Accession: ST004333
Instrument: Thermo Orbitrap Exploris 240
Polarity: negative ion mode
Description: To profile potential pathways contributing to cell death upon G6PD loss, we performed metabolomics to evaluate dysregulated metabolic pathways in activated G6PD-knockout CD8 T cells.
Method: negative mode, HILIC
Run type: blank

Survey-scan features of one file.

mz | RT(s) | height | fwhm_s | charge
119.035 | 1110 | 3.7e5 | 12 | -
112.986 | 1110 | 1.9e5 | 28 | -
191.020 | 1114 | 3.8e5 | 12 | -
172.958 | 1115 | 3.6e5 | 12 | -
121.030 | 1115 | 1.2e5 | 24 | -
119.035 | 1122 | 3.3e5 | 10 | -
94.981 | 1124 | 1.4e6 | 14 | -
191.020 | 1124 | 3.9e5 | 24 | -
172.958 | 1124 | 3.8e5 | 16 | -
96.970 | 1126 | 2.2e6 | 10 | -
89.024 | 1129 | 4.0e5 | 9 | -
75.009 | 1131 | 1.1e5 | 7 | -
89.024 | 1136 | 5.7e5 | 12 | -
155.002 | 1136 | 5.5e5 | 37 | -
119.035 | 1136 | 3.8e5 | 16 | -
178.973 | 1136 | 2.3e5 | 30 | -
172.958 | 1140 | 3.9e5 | 9 | -
234.914 | 1140 | 3.3e5 | 24 | -
96.970 | 1145 | 2.0e6 | 19 | -
94.981 | 1148 | 1.5e6 | 19 | -
89.024 | 1148 | 3.3e5 | 14 | -
78.959 | 1148 | 2.1e5 | 21 | -
99.006 | 1148 | 1.7e5 | 21 | -
155.002 | 1154 | 5.5e5 | 21 | -
112.986 | 1154 | 1.6e5 | 21 | -
94.981 | 1157 | 1.5e6 | 7 | -
172.958 | 1157 | 4.3e5 | 21 | -
234.914 | 1159 | 3.5e5 | 21 | -
141.017 | 1166 | 7.1e5 | 33 | -
178.973 | 1168 | 1.8e5 | 12 | -
112.986 | 1168 | 1.5e5 | 12 | -
234.914 | 1170 | 3.9e5 | 12 | -
96.970 | 1171 | 1.8e6 | 18 | -
155.002 | 1173 | 5.7e5 | 12 | -
96.970 | 1177 | 1.7e6 | 7 | -
94.981 | 1177 | 1.5e6 | 9 | -
89.024 | 1177 | 3.1e5 | 9 | -
94.981 | 1184 | 1.6e6 | 14 | -
234.914 | 1189 | 4.3e5 | 16 | -
